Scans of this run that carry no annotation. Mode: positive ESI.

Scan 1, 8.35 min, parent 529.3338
mz: 440.3154 441.3190 454.3318 455.3279 456.3111 498.3344 498.8359 507.3393 507.8414 508.3521 509.3599 527.3524 527.3949 529.3342
abundance: 3879 1100 1016 1125 2986 1965 1396 1335 1125 2956 1599 777 4311 9999

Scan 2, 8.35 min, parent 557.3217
mz: 138.0544 191.1794 223.0707 233.1497 440.3152 441.3185 454.3190 455.3212 456.3118 482.2910 483.2940 513.3323 514.3355 515.3383
abundance: 498 449 312 332 1461 530 4819 1232 1215 951 361 9999 3266 529

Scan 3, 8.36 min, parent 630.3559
mz: 141.0477 155.0631 199.0525 438.2996 440.3153 518.3199 536.3316 550.3457 562.3101 580.3209 581.3237 611.3685 612.3505 630.3560
abundance: 3154 799 876 1359 1111 1346 1498 721 779 2529 956 806 959 9999

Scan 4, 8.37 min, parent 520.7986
mz: 109.0756 142.0554 155.0632 472.2518 489.8000 490.2629 490.3008 490.8028 498.8054 499.3072 511.7948 512.2968 512.7983 520.8001
abundance: 1204 1262 405 542 3515 1495 2353 883 574 459 1772 1278 506 9999

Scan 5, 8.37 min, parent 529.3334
mz: 242.1280 440.3160 441.3190 456.3114 476.3307 498.3349 498.8369 507.3398 507.8417 508.3534 509.3585 526.3638 527.3948 529.3353
abundance: 745 3657 1120 2386 879 1953 1444 1417 922 4243 2429 767 2346 9999

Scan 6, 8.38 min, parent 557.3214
mz: 138.0541 191.1792 438.3008 440.3164 441.3199 452.3535 454.3187 455.3228 456.3130 482.2908 482.3622 513.3326 514.3358 515.3391
abundance: 613 488 510 1412 491 402 4343 1615 1033 969 591 9999 3144 478

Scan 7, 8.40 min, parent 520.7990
mz: 109.0760 142.0555 155.0634 472.2529 489.8003 490.2629 490.3018 490.8038 498.8058 499.3077 511.7952 512.2966 512.7980 520.8007
abundance: 1243 1346 438 543 3593 1306 2405 904 612 408 1725 1317 547 9999

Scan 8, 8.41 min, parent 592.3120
mz: 137.0453 232.0602 438.3004 440.3154 454.2957 455.2995 456.2751 472.3061 473.3101 504.3317 509.3021 527.3118 559.3383 592.3136
abundance: 9999 953 1299 886 3798 1172 1254 6503 2047 1467 1769 962 2492 4160

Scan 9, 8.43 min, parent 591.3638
mz: 137.0453 191.1796 438.3002 440.3157 454.2957 455.2989 456.2746 470.3265 472.3054 473.3087 504.3317 509.3014 559.3384 591.3648
abundance: 9999 1028 2038 2470 4165 1273 1540 3620 6601 2023 1053 1914 2496 3342

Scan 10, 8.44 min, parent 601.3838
mz: 191.1788 440.3162 441.3190 442.3230 470.3263 471.3298 472.3313 527.3473 538.3452 554.3776 555.3784 598.3407 598.3683 599.3688
abundance: 462 8212 2729 358 9999 2873 574 546 445 994 488 799 1008 648

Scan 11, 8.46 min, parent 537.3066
mz: 95.0855 109.1010 123.1166 137.0450 138.0480 177.0536 191.1787 365.2468 401.2682 472.2514 490.2611 508.3527 522.2881 537.3066
abundance: 345 384 451 9999 562 851 696 509 725 1382 3645 3676 944 2729

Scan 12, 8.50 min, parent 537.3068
mz: 95.0849 137.0451 138.0473 177.0535 191.1786 365.2477 383.2574 401.2680 472.2508 490.2611 490.3419 508.3524 522.2875 537.3066
abundance: 446 9999 520 975 640 457 434 693 1299 4440 395 4448 673 2751

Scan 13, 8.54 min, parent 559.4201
mz: 70.0651 112.0864 384.2897 438.3012 440.3168 441.3205 454.3242 484.3425 495.3705 496.3744 513.3345 514.3366 527.3970 559.4221
abundance: 1161 2505 594 627 4184 1279 988 684 2126 722 1864 621 1505 9999

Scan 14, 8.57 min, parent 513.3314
mz: 438.2999 440.3154 441.3185 442.3217 513.3315
abundance: 527 9999 3620 595 1578

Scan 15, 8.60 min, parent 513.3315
mz: 438.3001 440.3157 441.3188 442.3220 513.3317
abundance: 487 9999 3332 534 1485

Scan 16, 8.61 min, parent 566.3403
mz: 141.0474 143.0632 191.1791 199.0532 380.2942 438.2993 440.3156 441.3192 490.2989 504.3412 505.3430 522.3521 548.3303 566.3401
abundance: 1977 1074 862 531 543 760 8837 1395 628 1411 673 820 603 9999

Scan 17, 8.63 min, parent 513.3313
mz: 438.3000 440.3156 441.3189 442.3221 513.3320
abundance: 456 9999 3188 501 1396

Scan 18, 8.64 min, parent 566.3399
mz: 141.0475 143.0632 191.1794 380.2944 426.3008 440.3156 441.3192 490.2993 491.3013 504.3413 505.3446 522.3521 548.3319 566.3408
abundance: 2048 1247 829 593 542 8612 790 1019 579 1738 590 757 662 9999

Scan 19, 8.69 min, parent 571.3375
mz: 146.0441 191.1789 236.0914 238.1072 292.1172 440.3158 441.3200 456.3095 496.3056 498.3207 499.3239 500.3277 568.3420 571.3376
abundance: 491 1204 612 825 716 1903 599 465 1431 9999 3122 586 589 5434

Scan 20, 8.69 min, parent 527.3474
mz: 440.3155 441.3184 442.3212 454.3309 455.3352 470.3259 508.3533 527.3497
abundance: 9999 3078 420 2315 715 455 322 590

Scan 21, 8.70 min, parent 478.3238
mz: 114.1024 131.1290 440.2793 456.3294 456.8311 476.2965 478.3241
abundance: 504 619 435 736 615 668 9999

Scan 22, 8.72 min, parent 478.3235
mz: 114.1025 131.1282 245.2257 418.8128 440.2811 448.7977 456.3297 456.8317 476.2957 478.3242
abundance: 402 682 244 289 299 226 577 449 496 9999

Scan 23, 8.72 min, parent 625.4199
mz: 141.0474 390.3148 418.3466 419.3504 434.3417 462.3372 463.3386 504.3409 506.3271 565.3992 608.3514 609.3552 622.0292 625.4201
abundance: 859 685 3110 965 1846 2472 993 1327 765 1198 2751 1097 1795 9999

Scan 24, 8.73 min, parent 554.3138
mz: 191.1784 365.2473 440.3164 470.3264 472.2516 482.3257 490.2614 491.2645 492.2628 495.3693 513.3315 522.2878 551.3126 554.3176
abundance: 1055 610 2922 1049 1651 1079 9999 2929 812 590 1373 815 860 839

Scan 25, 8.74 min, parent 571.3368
mz: 146.0441 191.1786 236.0916 238.1074 292.1182 440.3153 441.3187 470.3274 496.3059 498.3212 499.3245 500.3265 568.3431 571.3386
abundance: 714 1526 652 748 634 4719 1307 741 1399 9999 2851 632 815 4914

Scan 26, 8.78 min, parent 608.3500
mz: 129.0472 140.1171 141.0476 142.0536 143.0633 199.0530 262.1369 292.1117 362.2828 504.3415 505.3444 548.3315 549.3335 608.3514
abundance: 408 462 2612 392 788 851 442 471 574 4431 1588 2160 791 9999

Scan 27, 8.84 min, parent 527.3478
mz: 191.1791 440.3168 441.3188 454.3325 455.3358 456.3109 457.3141 474.3108 475.3153 519.7909 520.2918 524.3500 525.3521 527.3527
abundance: 582 4462 1299 9999 2863 4133 1012 1621 715 649 691 2379 1653 2624

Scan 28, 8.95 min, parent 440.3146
mz: 150.1274 168.0875 176.1429 178.1583 190.1587 191.1791 204.1738 218.1895 232.1691 282.2216 420.3622 438.3011 438.3725 440.3160
abundance: 931 1044 1404 1428 487 846 758 506 2473 551 1017 1081 9999 7880

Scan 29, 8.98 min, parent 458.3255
mz: 95.0855 137.1317 138.0551 166.0492 166.0855 191.1794 232.0973 382.3097 438.3010 440.3143 455.3263 456.3126 458.3259
abundance: 444 359 390 1837 471 1197 444 399 536 326 2597 5122 9999

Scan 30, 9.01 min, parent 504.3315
mz: 182.0811 191.1792 396.2890 397.2926 426.2995 440.3161 441.3175 442.2946 443.2976 444.3013 470.3268 471.3313 472.3064 504.3325
abundance: 530 712 3051 789 316 718 378 9999 2859 435 582 304 535 2196

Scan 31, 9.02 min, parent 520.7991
mz: 191.1789 200.1169 202.1333 444.3380 445.3405 474.3112 475.3144 489.7985 490.2619 490.3018 504.3577 505.3614 518.3273 520.7995
abundance: 729 1404 1178 2452 738 5268 1020 1186 1593 804 9999 3091 1059 3808

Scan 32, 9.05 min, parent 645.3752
mz: 141.0475 155.0634 213.0685 518.3214 519.3225 550.3471 562.3112 576.3256 594.3358 598.3903 626.3613 642.3639 643.3633 645.3760
abundance: 8435 1789 2224 3730 1570 2277 2725 2050 2041 1364 1358 3165 1851 9999

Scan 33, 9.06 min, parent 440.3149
mz: 95.0849 150.1272 168.0874 176.1424 178.1589 191.1791 204.1733 232.1693 438.3004 438.3726 440.3153
abundance: 450 463 640 555 416 371 309 786 1521 4228 9999

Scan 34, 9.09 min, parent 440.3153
mz: 95.0855 168.0878 178.1584 191.1799 232.1693 420.3636 438.3015 438.3732 440.3161
abundance: 390 646 503 489 771 318 1117 3051 9999

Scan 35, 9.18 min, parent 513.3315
mz: 180.1005 438.3014 438.8024 439.3048 440.3161 441.3196 442.3234 470.3268 511.3201 513.3323
abundance: 366 1296 555 331 9999 2837 424 517 827 1565

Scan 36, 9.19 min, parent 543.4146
mz: 166.0501 184.0729 191.1788 440.3156 441.3199 453.3112 456.3110 457.3138 470.3270 495.3686 508.3541 509.3577 541.3971 541.8065
abundance: 655 3984 697 7983 2153 718 9999 3029 1712 771 1133 665 2214 1112

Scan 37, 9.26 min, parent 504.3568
mz: 95.0853 170.0806 184.0723 191.1787 200.1182 202.1332 306.2051 320.2214 321.2255 442.2951 444.3369 472.3065 490.3174 504.3575
abundance: 413 420 1065 476 568 635 457 9999 2355 912 608 828 400 2937

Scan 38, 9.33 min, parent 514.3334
mz: 104.1070 184.0729 438.2988 438.8020 440.3156 441.3191 442.3221 450.2980 512.2980 512.3712 514.3291
abundance: 655 401 1125 335 9999 3142 500 473 2971 939 609

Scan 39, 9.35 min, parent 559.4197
mz: 112.0866 114.1024 440.3151 441.3208 470.3258 474.2505 477.3584 478.3601 486.3726 487.3759 495.3702 496.3712 527.3945 559.4207
abundance: 783 790 2243 774 1636 598 1909 781 5219 1647 3159 955 1357 9999

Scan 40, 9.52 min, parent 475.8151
mz: 104.1064 136.0749 182.0803 184.0734 191.1788 261.2210 396.2893 397.2933 426.2991 438.2998 442.2951 443.2978 444.3019 473.3098
abundance: 1367 454 895 664 752 490 3195 816 477 796 9999 3037 619 679

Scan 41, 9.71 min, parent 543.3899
mz: 114.1026 434.3056 440.3162 463.3798 464.3822 470.3268 476.3268 493.3534 494.3558 523.3996 524.4034 525.3823 541.4106 543.3900
abundance: 759 851 568 2306 765 345 381 925 308 1799 739 646 2375 9999

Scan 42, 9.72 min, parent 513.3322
mz: 191.1793 400.2602 438.2988 438.3719 438.8022 440.3158 441.3191 442.3199 450.2982 451.3014 494.2868 495.2908 503.8471 513.3329
abundance: 518 388 1322 471 376 9999 3142 541 1944 658 1422 534 420 1929

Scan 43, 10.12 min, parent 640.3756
mz: 141.0477 191.1791 199.0533 262.1378 292.1117 482.3257 504.3413 505.3441 548.3301 549.3345 608.3514 609.3555 610.3547 640.3792
abundance: 1313 520 707 567 729 914 4641 1359 975 502 9999 3833 1105 481

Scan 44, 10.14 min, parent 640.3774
mz: 141.0477 143.0633 191.1787 199.0535 262.1370 292.1125 362.2845 504.3403 505.3439 506.3413 548.3313 608.3513 609.3548 610.3549
abundance: 1457 516 482 518 586 511 401 4785 1704 430 958 9999 3776 1029

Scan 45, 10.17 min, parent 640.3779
mz: 141.0479 143.0634 191.1796 199.0535 262.1380 292.1104 482.3279 504.3414 505.3460 506.3426 548.3299 608.3522 609.3546 610.3540
abundance: 1488 525 442 618 481 891 416 4938 1739 531 1028 9999 3889 1295

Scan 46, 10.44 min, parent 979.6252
mz: 422.2685 423.2717 440.2797 441.2816 454.2946 490.3163 491.3191 492.3217
abundance: 4362 1166 1340 530 1150 9999 2837 503

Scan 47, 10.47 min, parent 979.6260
mz: 422.2687 423.2723 440.2800 441.2831 454.2960 490.3160 491.3196 492.3217
abundance: 4636 1363 1980 600 621 9999 2856 519

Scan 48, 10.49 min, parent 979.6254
mz: 422.2686 423.2718 440.2795 441.2823 454.2953 490.3160 491.3197 492.3223
abundance: 4506 1288 1816 575 599 9999 2946 493

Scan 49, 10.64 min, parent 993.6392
mz: 383.2582 415.2835 422.2686 440.2788 441.2833 454.2941 458.2897 472.3048 490.3156 491.3195 492.3232 504.3312 505.3341 517.3121
abundance: 774 403 1378 2019 628 566 948 699 9999 2829 503 2390 786 401

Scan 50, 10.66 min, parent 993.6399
mz: 383.2567 415.2831 422.2682 423.2708 440.2783 441.2822 454.2941 458.2897 472.3049 490.3147 491.3187 492.3220 504.3307 505.3346
abundance: 809 320 1422 467 1887 557 401 841 614 9999 2876 526 1659 432

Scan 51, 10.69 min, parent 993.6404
mz: 383.2579 415.2843 422.2687 423.2721 440.2793 441.2829 458.2900 459.2923 472.3054 490.3156 491.3193 492.3215 504.3321 505.3347
abundance: 694 384 1632 446 2120 660 865 309 715 9999 3037 523 1120 395

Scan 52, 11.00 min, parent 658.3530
mz: 171.0582 172.0605 516.3222 608.3151 609.3180 610.3171 640.3440 658.3513
abundance: 9999 795 817 4301 1633 470 482 9604

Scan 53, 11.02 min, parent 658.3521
mz: 171.0582 172.0619 229.0641 516.3235 608.3166 609.3209 610.3193 626.3264 640.3412 658.3533
abundance: 9999 695 474 592 3879 1302 410 428 465 9574

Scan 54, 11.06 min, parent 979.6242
mz: 365.2471 366.2513 383.2578 384.2610 440.2798 458.2898 459.2935 472.3056 490.3160 491.3194 492.3232
abundance: 1329 336 2180 520 936 2185 598 447 9999 3083 504

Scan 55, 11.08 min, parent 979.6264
mz: 355.2630 365.2463 366.2516 383.2574 384.2610 440.2789 458.2893 459.2930 472.3053 490.3156 491.3187 492.3218
abundance: 353 1197 345 1952 502 874 2203 489 409 9999 2966 492

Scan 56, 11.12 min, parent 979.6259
mz: 355.2620 365.2465 366.2512 383.2574 384.2609 422.2698 440.2785 441.2820 458.2896 459.2925 472.3054 490.3157 491.3189 492.3212
abundance: 325 1217 329 2125 456 328 842 354 1919 598 493 9999 2907 466

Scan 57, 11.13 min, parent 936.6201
mz: 365.2468 366.2495 382.2739 383.2587 384.2617 440.2794 446.3265 458.2900 459.2929 472.3047 490.3159 491.3196 492.3222 494.2875
abundance: 1628 547 924 1910 529 1048 1251 1955 527 542 9999 3181 539 828

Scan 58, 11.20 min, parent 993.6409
mz: 365.2477 383.2580 440.2794 441.2827 458.2904 459.2938 472.3056 486.3216 490.3159 491.3198 492.3239 504.3316 505.3353 506.3378
abundance: 1302 1598 9999 2934 1673 493 746 468 7948 2583 460 7489 2556 438

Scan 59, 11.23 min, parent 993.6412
mz: 365.2477 383.2582 440.2797 441.2828 454.2943 458.2900 459.2935 472.3057 486.3223 490.3161 491.3197 494.2877 504.3319 505.3354
abundance: 1537 1835 9999 2885 501 1741 475 867 1011 8036 2347 637 8803 2529

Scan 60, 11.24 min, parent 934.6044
mz: 355.2627 365.2479 366.2524 383.2588 384.2621 440.2797 458.2912 459.2934 472.3069 490.3163 491.3196 492.3232 494.2884 504.3324
abundance: 494 1362 433 2042 431 848 1899 512 438 9999 3281 425 558 693

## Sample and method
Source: Hyrtios (sponge)
Study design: Marine sponges of many genera from several tropical locations were profiled by LC-MS/MS to study bromotyrosine alkaloids and their link to the microbiome. The design is observational, comparing sponge genera, with technical replicate injections per specimen.
Preparation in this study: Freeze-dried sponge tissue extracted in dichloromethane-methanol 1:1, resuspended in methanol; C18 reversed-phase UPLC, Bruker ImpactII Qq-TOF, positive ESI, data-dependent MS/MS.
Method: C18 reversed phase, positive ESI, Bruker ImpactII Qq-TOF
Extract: dichloromethane-methanol (1:1)
Setting: Solomon Islands
Material: frozen sponge tissue
Dataset: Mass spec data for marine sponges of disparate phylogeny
